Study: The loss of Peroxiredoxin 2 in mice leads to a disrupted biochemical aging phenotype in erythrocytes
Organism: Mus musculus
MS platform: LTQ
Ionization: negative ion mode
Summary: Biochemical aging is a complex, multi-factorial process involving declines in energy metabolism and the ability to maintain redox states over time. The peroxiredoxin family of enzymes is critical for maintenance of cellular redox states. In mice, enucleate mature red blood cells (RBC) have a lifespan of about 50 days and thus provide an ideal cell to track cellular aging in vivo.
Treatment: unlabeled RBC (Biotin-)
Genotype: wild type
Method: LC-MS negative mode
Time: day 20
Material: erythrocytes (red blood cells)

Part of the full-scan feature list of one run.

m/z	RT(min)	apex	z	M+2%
232.2	6.02	5.4e3	-	-
398.4	6.02	5.3e3	-	-
355.3	6.02	4.9e3	-	-
432.6	6.02	4.8e3	-	-
796.4	6.02	4.7e3	-	-
706.1	6.02	4.6e3	-	-
535.7	6.02	3.8e3	-	-
456.4	6.02	3.6e3	-	-
751.5	6.02	2.8e3	-	-
238.3	6.02	2.8e3	-	-
694.7	6.03	6.2e3	-	-
342.4	6.03	4.6e3	-	-
687.3	6.03	4.2e3	-	-
749.5	6.03	4.1e3	-	-
698.8	6.03	3.9e3	-	-
400.1	6.03	3.6e3	-	-
493.5	6.03	3.2e3	-	-
908.5	6.03	3.2e3	-	-
268.2	6.03	3.1e3	-	-
444.1	6.03	2.1e3	-	-
767.5	6.04	1.2e4	-	-
505.5	6.04	8.4e3	-	-
464.6	6.04	7.5e3	-	-
193.2	6.04	4.1e3	-	-
235.5	6.04	3.4e3	-	-
413.6	6.04	2.9e3	-	-
242.5	6.04	1.1e4	-	-
212.2	6.04	9.3e3	-	-
886.3	6.04	5.8e3	-	-
690.7	6.04	5.3e3	-	-
465.5	6.04	5.1e3	-	-
681.2	6.04	4.3e3	-	-
795.5	6.04	4.1e3	-	-
891.2	6.04	3.6e3	-	-
310.5	6.04	3.3e3	-	-
389.3	6.04	3.2e3	-	-
584.1	6.04	2.8e3	-	-
838.5	6.04	2.6e3	-	-
711.1	6.04	2.0e3	-	-
278.3	6.05	1.0e4	-	-
262.3	6.05	6.1e3	-	-
231.2	6.05	4.7e3	-	-
393.7	6.05	3.4e3	-	-
272.3	6.05	3.2e3	-	-
679.9	6.05	3.1e3	-	-
700.1	6.05	2.8e3	-	-
388.3	6.05	2.5e3	-	-
667.7	6.06	7.1e3	-	-
363.3	6.06	7.0e3	-	-
681.6	6.06	5.8e3	-	-
835.9	6.06	5.3e3	1	-
669.0	6.06	4.8e3	-	-
452.3	6.06	4.8e3	-	-
365.3	6.06	4.1e3	-	-
715.4	6.06	4.0e3	-	-
508.4	6.06	3.4e3	-	-
908.2	6.06	3.3e3	-	-
222.2	6.06	2.6e3	-	-
261.3	6.06	1.2e4	-	-
453.4	6.06	6.3e3	-	-
871.8	6.06	6.2e3	-	-
507.6	6.06	5.1e3	-	-
595.5	6.06	4.8e3	-	-
520.5	6.06	3.9e3	-	-
111.1	6.06	3.7e3	-	-
704.7	6.06	3.4e3	-	-
426.4	6.06	3.3e3	-	-
472.5	6.06	2.6e3	-	-
883.3	6.07	9.6e3	-	-
414.7	6.07	8.3e3	-	-
694.0	6.07	7.1e3	-	-
748.3	6.07	6.0e3	-	-
478.5	6.07	4.3e3	-	-
384.5	6.07	3.6e3	-	-
430.2	6.07	2.9e3	-	-
823.5	6.07	2.6e3	-	-
931.2	6.07	2.5e3	-	-
664.7	6.08	1.3e4	-	-
665.7	6.08	9.5e3	-	-
357.2	6.08	5.4e3	-	-
903.8	6.08	3.5e3	-	-
463.3	6.08	3.3e3	-	-
307.3	6.08	2.6e3	-	-
390.4	6.08	2.5e3	-	-
742.5	6.08	2.1e3	-	-
656.8	6.08	2.1e3	-	-
871.2	6.08	9.0e3	-	-
561.6	6.08	8.9e3	-	-
398.8	6.08	7.0e3	-	-
479.6	6.08	6.8e3	-	-
680.4	6.08	5.7e3	-	-
326.4	6.08	5.5e3	-	-
637.2	6.08	5.4e3	-	-
580.4	6.08	4.5e3	-	-
610.0	6.08	4.4e3	-	-
768.5	6.08	3.9e3	-	-
156.3	6.08	2.8e3	-	-
674.6	6.08	2.4e3	-	-
784.4	6.08	2.3e3	-	-
352.6	6.09	9.1e3	-	-
